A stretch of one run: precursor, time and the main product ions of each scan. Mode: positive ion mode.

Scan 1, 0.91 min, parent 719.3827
**very strong [> 50 %]** 661.4292	80.9486
**strong [20–50 %]** 683.4099	333.2016	373.1988	315.1906	391.2124	395.1808	287.1961
**medium [5–20 %]** 226.9523	413.1909	295.0926	561.3391	291.1194

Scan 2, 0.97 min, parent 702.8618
**very strong [> 50 %]** 226.9515	158.9641
**strong [20–50 %]** 90.9772
**medium [5–20 %]** 362.9267
**weak [≤ 5 %]** 294.9394	430.9135

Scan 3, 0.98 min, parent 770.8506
**very strong [> 50 %]** 226.9515	158.9641
**strong [20–50 %]** 90.9772	362.9258
**medium [5–20 %]** 430.9160
**weak [≤ 5 %]** 294.9394

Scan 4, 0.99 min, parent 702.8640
**very strong [> 50 %]** 226.9515	158.9642
**strong [20–50 %]** 90.9772
**medium [5–20 %]** 362.9263
**weak [≤ 5 %]** 430.9138	294.9393	613.3005	321.1535	166.1096	155.0022	82.0125	98.9200

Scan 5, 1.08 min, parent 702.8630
**very strong [> 50 %]** 226.9515
**strong [20–50 %]** 158.9642	90.9772	362.9263
**medium [5–20 %]** 430.9139	294.9390

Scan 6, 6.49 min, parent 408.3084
**very strong [> 50 %]** 250.1775	81.0191
**strong [20–50 %]** 94.0268	266.1736	221.1755
**medium [5–20 %]** 164.1049	178.1204	150.0894	136.0738	192.1362	206.1521	236.1614	308.1633	77.0384

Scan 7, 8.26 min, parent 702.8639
**very strong [> 50 %]** 226.9515	158.9642
**strong [20–50 %]** 90.9772
**medium [5–20 %]** 362.9253	294.9395
**weak [≤ 5 %]** 430.9135	528.2341	99.8505

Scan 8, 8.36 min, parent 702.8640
**very strong [> 50 %]** 226.9515
**strong [20–50 %]** 158.9642	90.9772
**medium [5–20 %]** 362.9256	294.9396
**weak [≤ 5 %]** 430.9146	308.1700	638.7609	77.0397	308.1353	665.3009	77.0438

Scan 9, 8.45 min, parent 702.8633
**very strong [> 50 %]** 226.9515	158.9642
**strong [20–50 %]** 90.9772
**medium [5–20 %]** 362.9257	430.9158	294.9412
**weak [≤ 5 %]** 308.1728	174.8261	366.9571	385.1938	378.8678	77.0405	454.8152	317.7416

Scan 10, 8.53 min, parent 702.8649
**very strong [> 50 %]** 226.9516
**strong [20–50 %]** 158.9641	90.9772
**medium [5–20 %]** 362.9251	430.9152	294.9412
**weak [≤ 5 %]** 308.1779	308.1439	555.8746	125.9098	308.1065	344.4020	121.9614

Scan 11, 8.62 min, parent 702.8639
**very strong [> 50 %]** 226.9515
**strong [20–50 %]** 158.9641	90.9771
**medium [5–20 %]** 362.9265	294.9405
**weak [≤ 5 %]** 430.9139	308.1777	77.0414	528.7871	259.8218	218.0492

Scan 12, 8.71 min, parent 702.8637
**very strong [> 50 %]** 226.9514	158.9642
**strong [20–50 %]** 90.9772
**medium [5–20 %]** 362.9267	430.9144
**weak [≤ 5 %]** 294.9398	504.4252	90.0783	259.3015	179.9774

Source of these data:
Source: Stachytarpheta cayennensis
Instrument: Q Exactive
Latitude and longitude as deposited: 21.64 N, 158.07 W
Method: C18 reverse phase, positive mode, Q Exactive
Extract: methanol-water (4:1)
Material: plant
Title: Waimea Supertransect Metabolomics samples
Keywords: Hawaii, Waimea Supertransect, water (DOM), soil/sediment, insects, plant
